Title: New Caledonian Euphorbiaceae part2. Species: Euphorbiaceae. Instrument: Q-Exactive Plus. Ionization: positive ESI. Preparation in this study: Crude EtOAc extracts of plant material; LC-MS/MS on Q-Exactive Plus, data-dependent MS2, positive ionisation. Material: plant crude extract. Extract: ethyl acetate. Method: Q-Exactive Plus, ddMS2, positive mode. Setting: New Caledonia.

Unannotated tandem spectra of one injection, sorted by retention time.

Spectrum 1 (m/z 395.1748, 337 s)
98.097|100
311.117|50
193.049|20
182.154|16
395.174|3

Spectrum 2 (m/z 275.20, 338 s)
69.070|100
105.070|64
119.085|63
133.101|60
147.117|58
275.201|56
93.070|36
81.070|35
91.055|34
95.086|32
159.116|30
71.086|30
161.096|28
67.055|28
219.065|24
145.101|24
107.086|24
79.055|20
151.112|20
55.055|19
131.085|18
109.101|17

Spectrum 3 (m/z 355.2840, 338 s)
81.070|100
95.086|98
109.101|71
67.055|55
121.101|52
83.086|45
69.071|41
123.117|35
107.085|33
97.102|31
308.900|30
296.294|27
57.071|26
133.101|25
55.055|24
135.117|24
191.002|23
93.070|22
149.133|22
79.055|21
147.117|21
163.148|21

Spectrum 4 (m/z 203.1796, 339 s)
203.179|100
147.117|61
95.086|60
107.086|45
109.101|40
84.960|35
81.070|33
133.101|29
121.101|25
161.133|23
93.070|20
105.070|19
119.086|17
175.148|11
123.117|10
135.117|10
180.984|9
162.973|8
116.952|7
67.055|6
148.120|6
69.070|6

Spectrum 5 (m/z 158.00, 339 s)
125.003|100
106.992|90
115.964|55
97.008|31
117.960|29
74.938|22
78.998|17
76.934|10
133.975|10
128.951|9
55.935|7
102.092|6
92.948|6
135.970|5
135.945|4
94.944|4

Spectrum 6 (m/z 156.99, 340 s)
115.964|100
125.003|34
74.938|32
106.992|30
133.975|18
92.948|10
97.008|10
78.998|6

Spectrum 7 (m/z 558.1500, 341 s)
558.147|100
361.070|48
497.123|21
387.050|19
362.074|18
469.131|14
452.124|14
498.127|13
405.061|13
453.131|11
470.131|9
388.053|8
81.070|6
481.129|6
373.070|6
525.117|6
406.063|5
479.113|5
389.064|4
468.080|4
507.108|4
526.121|4

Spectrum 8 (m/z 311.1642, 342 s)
135.044|100
161.096|51
98.097|17
136.047|5
209.118|5
205.120|4
95.086|4
81.070|3

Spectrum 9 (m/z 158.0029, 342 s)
125.003|100
106.992|91
115.964|66
117.960|35
97.008|31
74.938|25
78.998|18
133.975|13
76.933|12
128.951|9
92.948|8
102.092|7
55.935|7
135.970|6
135.946|5
94.944|4

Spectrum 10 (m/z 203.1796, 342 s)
203.179|100
147.117|71
95.086|66
109.101|56
107.086|43
81.070|35
133.101|34
119.086|29
105.070|27
84.960|26
161.132|23
121.101|21
93.070|17
161.096|13
175.148|13
123.117|12
67.055|9
69.070|8
162.974|7
148.120|6
180.984|5
135.117|5

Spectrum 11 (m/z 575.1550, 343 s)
557.144|100
558.147|17
361.069|15
497.121|13
405.058|9
469.130|7

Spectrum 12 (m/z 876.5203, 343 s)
876.520|100
518.295|57
638.351|32
848.526|18
645.395|14
519.297|7
749.454|6
627.381|6
610.357|6
669.388|5
639.359|5
849.531|4
472.290|4
296.160|4
423.260|3

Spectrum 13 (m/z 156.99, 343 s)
115.964|100
74.938|33
125.003|29
106.992|27
133.975|17
92.948|10
97.008|9
78.997|5

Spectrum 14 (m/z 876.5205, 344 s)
876.519|100
518.295|85
638.352|42
519.298|33
639.356|24
645.392|18
849.527|17
848.526|16
646.397|11
627.389|10
749.453|10
472.287|9
610.361|8
628.384|7
296.159|6
669.398|6
372.228|5
423.257|5
670.400|5
750.459|4

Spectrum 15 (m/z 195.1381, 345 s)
81.070|100
81.034|78
93.070|76
67.055|62
135.117|54
95.086|51
133.101|43
79.055|39
107.086|35
91.055|33
83.050|30
121.065|27
195.138|27
159.117|26
149.132|25
131.086|23
166.995|22
177.127|21
117.070|20
97.065|20
69.070|18
121.101|16

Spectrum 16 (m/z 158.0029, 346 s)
125.003|100
106.992|90
115.964|72
117.960|39
97.008|32
74.938|28
78.998|18
133.975|12
76.934|12
92.948|8
102.092|8
128.951|7
135.970|7
55.935|6
94.944|4
135.946|4
131.085|3
116.961|3
117.070|3

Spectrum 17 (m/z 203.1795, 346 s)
203.179|100
147.117|90
95.086|58
133.101|40
105.070|39
109.101|39
119.086|39
161.132|31
107.086|30
84.960|27
121.101|25
81.070|22
175.148|19
93.070|12
123.117|10
69.071|10
67.055|8
91.055|8
180.984|6
162.973|6
148.120|6
135.117|5

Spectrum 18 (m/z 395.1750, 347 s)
98.097|100
311.117|50
182.154|16
312.119|5
57.070|4
99.100|3

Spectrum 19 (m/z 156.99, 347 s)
115.964|100
74.938|31
125.003|31
106.992|27
133.975|17
92.949|11
97.008|10
78.998|5

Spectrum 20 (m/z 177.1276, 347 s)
177.127|100
159.117|33
93.070|25
133.101|17
81.070|16
121.101|16
149.133|15
107.086|13
79.055|12
131.086|12
91.055|10
67.055|9
117.070|9
135.117|8
95.086|8
105.070|7
119.049|6
135.926|6
153.937|6
69.070|5
97.065|5
119.086|5

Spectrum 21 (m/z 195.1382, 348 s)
81.070|100
93.070|68
135.117|58
67.055|58
95.086|48
81.034|38
79.055|34
195.138|31
133.101|31
107.086|30
91.055|28
159.117|25
83.050|24
149.132|23
117.070|20
177.127|19
131.086|19
166.995|19
69.070|17
97.065|17
121.065|17
185.006|14

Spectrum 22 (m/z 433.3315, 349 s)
191.180|100
95.086|48
147.117|38
109.101|36
121.101|33
189.164|33
133.101|32
125.096|30
135.117|29
119.086|27
107.086|25
201.164|18
137.133|18
149.133|16
81.070|16
159.117|15
163.148|15
161.133|14
175.149|14
69.071|12
167.107|12
145.101|12

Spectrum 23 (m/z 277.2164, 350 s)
93.070|100
135.117|77
107.086|72
121.101|68
79.055|56
81.070|55
95.086|43
67.055|40
71.086|37
277.217|34
149.133|25
69.071|19
119.086|19
109.102|19
105.070|18
91.055|18
99.081|17
83.086|16
55.055|16
151.112|15
179.143|14
133.101|14

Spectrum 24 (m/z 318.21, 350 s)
318.210|100
81.930|9

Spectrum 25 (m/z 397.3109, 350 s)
125.096|100
133.101|69
95.086|61
147.117|54
109.102|50
121.102|49
135.117|43
107.086|42
119.086|37
161.133|37
159.117|32
175.148|30
397.311|30
189.164|29
81.070|28
191.180|28
123.117|27
149.133|27
215.179|24
201.164|23
203.180|22
145.101|20

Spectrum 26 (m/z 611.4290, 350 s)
317.209|100
335.207|71
353.219|18
318.212|13
336.210|12

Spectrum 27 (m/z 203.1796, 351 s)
203.179|100
147.117|86
95.086|56
109.102|37
133.101|33
105.070|28
107.086|27
119.086|27
161.133|24
121.101|23
84.960|23
81.070|21
161.096|16
175.148|11
93.070|11
91.055|11
69.071|11
185.096|9
123.117|8
67.055|8
180.984|6
162.973|6

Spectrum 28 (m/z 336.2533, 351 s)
294.243|100
336.253|27
276.232|27
81.070|23
95.086|23
69.071|23
67.055|21
207.100|21
93.070|18
166.123|17
107.086|17
194.117|16
277.216|15
140.107|14
121.101|12
318.243|12
319.195|11
161.132|11
60.045|11
83.086|10
97.102|10
105.070|9

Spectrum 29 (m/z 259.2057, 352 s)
161.132|100
105.070|96
143.086|65
147.117|63
173.133|52
199.148|46
131.086|38
117.070|37
185.133|37
189.127|36
129.070|29
259.206|28
241.195|26
157.101|22
171.117|21
145.101|18
83.086|18
69.071|17
119.086|16
57.071|16
91.055|15
55.055|15

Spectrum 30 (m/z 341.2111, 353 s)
341.211|100
219.101|85
69.070|33
201.091|30
285.149|23
257.117|18
203.106|15
109.101|15
267.138|14
95.086|12
81.070|12
323.199|12
165.055|10
83.086|9
97.102|8
121.101|8
107.086|7
229.086|7
243.101|6
55.055|6
173.096|6
225.127|6

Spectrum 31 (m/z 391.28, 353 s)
149.023|100
189.006|19
237.078|16
157.016|15
255.089|14
71.086|13
57.071|11
185.010|10
174.990|10
199.026|10
351.147|9
167.036|8
203.022|8
241.073|7
243.090|7
350.146|7
169.016|6
170.995|6
155.000|5
225.042|5
229.037|5
195.031|5

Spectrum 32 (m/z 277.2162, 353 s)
93.070|100
107.086|52
79.055|45
81.070|39
135.117|31
121.101|28
95.086|25
67.055|22
149.132|21
69.071|20
147.117|16
119.086|16
55.055|15
277.216|15
105.070|13
83.086|13
161.133|13
133.101|13
91.055|12
163.148|10
109.101|10
71.086|9

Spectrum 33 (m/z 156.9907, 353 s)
115.964|100
74.938|31
125.003|24
106.992|24
133.975|17
92.949|9
97.008|8
78.998|4

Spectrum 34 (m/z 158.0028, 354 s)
125.003|100
106.992|94
115.964|77
117.960|41
97.008|32
74.938|30
78.998|17
76.934|14
133.975|13
92.949|10
102.092|9
128.951|8
135.970|6
55.935|6
94.944|4
135.946|4
116.962|3

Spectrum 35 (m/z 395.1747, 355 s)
98.097|100
311.117|45
182.154|18
99.100|4
312.120|4

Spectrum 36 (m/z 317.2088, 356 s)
317.208|100
106.087|14
88.076|7
138.874|4
114.882|4
63.025|4
244.787|4

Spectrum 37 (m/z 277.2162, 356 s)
93.070|100
81.070|83
67.055|74
81.034|72
69.071|69
95.050|60
79.055|58
107.086|56
277.216|50
95.086|40
105.070|37
133.101|36
151.112|33
147.117|33
55.055|32
165.127|30
109.101|30
91.055|28
121.102|27
119.086|24
83.086|24
83.050|22

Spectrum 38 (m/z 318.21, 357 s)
318.210|100
143.875|8
151.018|7

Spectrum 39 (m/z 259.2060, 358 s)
259.206|100
161.133|42
105.070|41
241.195|35
157.101|34
147.117|34
171.117|33
143.086|32
119.086|31
91.055|29
131.086|28
81.071|27
93.070|26
133.101|26
95.086|25
185.132|25
189.128|25
107.086|19
173.133|18
67.055|18
129.070|17
199.148|17

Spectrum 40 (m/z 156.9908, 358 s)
115.964|100
74.938|31
125.003|23
106.992|20
133.975|16
92.949|10
97.008|8
78.998|4

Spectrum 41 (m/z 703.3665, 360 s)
703.366|100
363.178|61
533.272|55
193.083|25
451.194|21
621.288|19
281.099|15
534.276|7
364.180|6
622.292|3
452.197|2
541.337|2

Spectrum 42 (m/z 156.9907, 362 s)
115.964|100
74.938|31
125.003|21
106.992|20
133.975|18
92.949|10
97.008|7
78.998|3

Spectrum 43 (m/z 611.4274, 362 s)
317.209|100
335.206|89
351.184|38
353.217|22
336.209|14
333.174|14
318.211|9
369.196|3

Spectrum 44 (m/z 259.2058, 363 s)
161.132|100
105.070|90
147.117|71
143.086|65
259.205|58
173.133|49
185.133|46
199.148|42
241.195|42
131.086|40
171.117|34
117.070|30
157.101|29
129.070|28
119.086|28
81.070|25
91.055|21
133.101|20
189.128|18
95.086|18
69.071|17
57.071|16

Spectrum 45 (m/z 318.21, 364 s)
318.207|100
199.133|27
81.071|21
305.360|17
218.077|14

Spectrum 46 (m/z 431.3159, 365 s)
123.117|100
147.117|43
133.101|33
109.101|31
95.086|30
125.096|28
81.070|26
119.086|26
107.086|25
121.101|24
161.133|22
201.164|21
69.071|18
413.306|17
271.169|16
151.112|16
99.044|16
135.117|14
177.128|10
83.086|10
191.143|10
208.178|10

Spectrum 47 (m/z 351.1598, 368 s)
336.135|100
321.111|64
304.109|58
320.141|50
320.104|50
305.115|37
289.086|36
335.127|23
277.122|19
337.139|12
293.117|10
290.091|10
351.159|9
261.091|7
306.087|7
322.113|6
321.145|6
306.122|5
303.100|5
213.055|5
305.081|4
189.006|4

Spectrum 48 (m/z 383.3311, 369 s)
95.086|100
161.132|76
109.101|75
121.101|74
81.070|67
119.086|61
107.086|59
149.132|55
135.117|54
191.179|53
147.117|49
175.148|48
133.101|45
163.148|42
93.070|40
159.117|34
123.117|33
189.164|29
203.179|29
105.070|27
145.101|23
173.132|22

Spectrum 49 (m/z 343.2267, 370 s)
219.101|100
287.164|25
343.226|17
81.070|12
95.086|12
137.132|9
240.232|8
123.117|7
220.105|7
109.101|7
175.112|6
121.101|4
203.070|4
107.086|4
69.070|4
135.117|4
201.091|3

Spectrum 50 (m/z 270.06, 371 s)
247.047|100
158.995|87
116.985|81
174.990|46
131.000|41
173.011|40
143.000|26
265.058|23
161.011|20
189.006|17
177.006|14
145.016|9
144.979|9
155.000|8
134.995|8
155.036|7
248.049|6
140.984|6
157.016|6
162.990|6
170.995|5
146.995|5

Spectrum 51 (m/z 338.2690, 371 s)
296.258|100
310.274|39
81.070|39
95.086|33
139.112|33
69.070|26
278.248|26
338.268|26
121.101|23
67.055|20
128.143|19
261.221|17
93.070|17
109.102|16
97.102|13
320.258|12
292.263|11
83.086|10
60.045|9
297.261|9
135.117|8
107.086|8

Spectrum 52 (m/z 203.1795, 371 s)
203.179|100
95.086|59
147.117|47
109.102|40
107.086|32
133.101|25
105.070|25
119.086|25
161.132|21
81.070|20
121.101|18
93.070|14
84.960|12
175.148|11
123.117|8
69.071|7
64.093|6
67.055|5
91.054|4
135.117|4
148.120|3
55.055|3

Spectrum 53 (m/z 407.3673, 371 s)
95.086|100
109.102|94
81.070|58
121.101|56
107.086|55
135.117|51
149.133|49
161.133|49
147.117|43
123.117|40
189.164|38
119.086|37
203.180|37
69.070|35
133.101|34
407.369|34
201.164|32
159.117|32
191.180|29
163.148|28
175.148|27
173.133|25

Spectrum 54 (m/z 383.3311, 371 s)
95.086|100
119.086|75
81.070|71
121.101|69
191.179|64
107.086|63
161.133|63
149.133|60
109.101|57
135.117|55
175.148|48
133.101|48
105.070|47
147.117|46
93.070|39
163.148|35
189.164|29
123.117|28
159.117|27
203.180|22
69.071|21
173.132|17

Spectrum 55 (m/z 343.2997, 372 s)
95.086|100
109.102|76
81.070|61
123.117|57
137.133|50
121.101|50
107.086|48
135.117|48
149.133|41
133.101|34
163.148|32
147.117|32
325.289|29
161.133|27
119.086|26
175.149|24
240.232|24
159.117|23
93.070|21
85.065|21
201.164|21
189.164|21

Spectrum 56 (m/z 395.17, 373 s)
98.097|100
311.117|52
182.154|17
189.006|9
312.121|5
185.011|5
174.990|3
131.000|3
57.070|3
203.021|3

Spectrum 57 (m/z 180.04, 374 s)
177.018|100
180.037|85
178.022|20
116.972|19
81.070|5
155.975|4
95.086|4
67.055|4
139.988|4

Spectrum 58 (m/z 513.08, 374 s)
265.995|100
247.985|85
242.979|73
224.969|58
398.999|56
329.209|33
481.326|17
335.189|8
293.989|7
343.010|7
495.340|7
315.017|7
333.024|6
107.086|6
353.198|6
400.003|5
121.101|4
266.996|4
130.010|4
135.847|4
223.148|4
109.102|4

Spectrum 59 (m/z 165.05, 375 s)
115.964|100
116.972|28
133.975|14
113.964|13
83.013|10
142.967|7
102.957|5
137.060|4
109.065|4
84.946|4
81.070|4
72.938|4

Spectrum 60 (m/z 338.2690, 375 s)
296.258|100
278.248|28
95.086|22
81.070|22
140.107|15
67.055|13
261.221|13
109.101|12
60.045|11
297.262|10
207.099|9
69.070|9
338.268|9
310.275|8
142.159|8
121.101|7
174.990|7
71.086|7
57.071|7
97.102|6
135.117|6
107.086|6

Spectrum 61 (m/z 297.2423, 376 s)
183.138|100
95.086|31
81.070|26
169.159|23
57.071|22
71.086|20
67.055|18
109.101|14
69.070|11
251.237|10
121.101|9
57.034|9
83.086|8
141.128|7
97.102|7
93.070|6
184.142|6
55.055|5
107.086|5
123.117|5
135.117|5
71.013|5

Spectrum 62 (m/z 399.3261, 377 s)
95.086|100
81.070|59
135.117|56
121.101|50
109.101|48
83.086|45
191.179|41
107.086|41
149.132|40
69.070|39
57.071|37
97.102|31
71.086|29
93.070|25
67.055|24
147.117|23
123.117|22
163.148|21
133.101|20
55.055|18
85.102|18
57.034|17

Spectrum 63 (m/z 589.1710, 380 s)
571.159|100
572.163|61
511.138|45
419.075|28
512.143|22
375.085|19
420.078|10
401.063|9
483.142|7
515.094|7
493.128|7
529.145|6
573.163|6
66.004|5
539.133|5
119.049|5
376.088|5
553.146|3
